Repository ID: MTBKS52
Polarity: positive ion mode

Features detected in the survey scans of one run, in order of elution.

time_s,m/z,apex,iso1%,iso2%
4,158.961,7.3e1,19,-
6,128.950,3.9e1,-,-
13,128.951,4.0e1,-,-
14,143.965,2.2e1,-,-
17,130.966,3.8e1,-,-
17,143.959,2.0e1,-,-
22,186.957,2.5e1,-,-
23,128.953,3.2e1,-,-
26,130.968,3.5e1,-,-
26,117.935,2.6e1,-,-
29,186.953,2.1e1,-,-
30,130.966,3.8e1,-,-
30,143.961,2.3e1,-,-
34,128.949,3.5e1,-,-
34,145.929,2.7e1,-,-
37,130.967,3.5e1,-,-
41,146.164,5.2e1,-,-
42,870.818,6.7e1,-,-
42,417.872,3.7e1,-,-
42,684.829,3.5e1,-,-
42,984.781,3.3e1,-,-
42,153.036,2.7e1,-,-
42,926.807,2.1e1,81,-
43,450.896,9.1e1,-,-
43,528.879,8.4e1,-,-
43,702.788,7.2e1,-,-
43,869.827,7.2e1,-,-
43,726.865,6.9e1,-,-
43,701.788,6.7e1,-,-
43,753.856,6.7e1,-,-
43,868.828,6.2e1,-,-
43,582.883,6.1e1,-,-
43,497.903,6.1e1,-,-
43,615.860,5.6e1,-,-
43,786.804,5.5e1,-,-
43,327.891,5.2e1,-,-
43,300.902,4.7e1,-,-
43,123.042,4.6e1,-,-
43,675.812,4.2e1,-,-
43,703.774,4.2e1,-,-
43,814.818,3.9e1,-,-
43,616.861,3.8e1,-,-
43,242.000,3.5e1,-,-
43,117.946,3.3e1,-,-
43,110.679,3.3e1,-,-
43,986.778,3.2e1,-,-
43,356.923,3.1e1,-,-
43,1041.770,2.9e1,-,-
43,873.812,2.8e1,-,-
43,956.790,2.6e1,-,-
43,940.795,2.5e1,-,-
43,1155.757,2.3e1,-,-
43,652.837,2.2e1,-,-
43,912.796,2.2e1,-,-
43,388.893,2.1e1,-,-
43,110.767,1.9e1,-,-
43,214.914,9.5e1,-,-
43,614.873,9.3e1,-,-
43,269.947,9.1e1,-,-
43,754.855,8.9e1,-,-
43,611.885,8.7e1,-,-
43,112.968,8.5e1,-,-
43,557.854,7.7e1,-,-
43,255.940,7.4e1,-,-
43,756.845,6.5e1,-,-
43,100.024,6.4e1,-,-
43,757.823,5.7e1,69,-
43,442.874,5.6e1,-,-
43,481.850,5.4e1,-,-
43,585.878,5.2e1,-,-
43,483.853,5.1e1,-,-
43,110.317,5.0e1,-,-
43,298.942,4.9e1,-,-
43,899.791,4.5e1,-,-
43,900.785,4.4e1,75,-
43,244.867,4.2e1,-,-
43,713.796,4.2e1,-,-
43,105.003,4.1e1,-,-
43,185.959,4.0e1,-,-
43,704.789,4.0e1,-,-
43,222.906,3.5e1,-,-
43,841.825,3.3e1,-,-
43,130.019,3.3e1,-,-
43,336.919,3.2e1,-,-
43,468.913,3.0e1,-,-
43,272.942,2.9e1,-,-
43,826.797,2.8e1,-,-
43,929.784,2.6e1,-,-
43,983.793,2.6e1,-,-
43,186.959,2.5e1,-,-
43,929.298,2.4e1,-,-
43,233.923,2.4e1,-,-
43,267.930,2.1e1,-,-
43,218.983,2.0e1,-,-
44,444.826,9.5e1,-,-
44,441.871,9.1e1,-,-
44,296.942,8.5e1,-,-
44,496.900,8.3e1,-,-
44,452.895,8.2e1,48,51
44,215.913,7.6e1,-,-
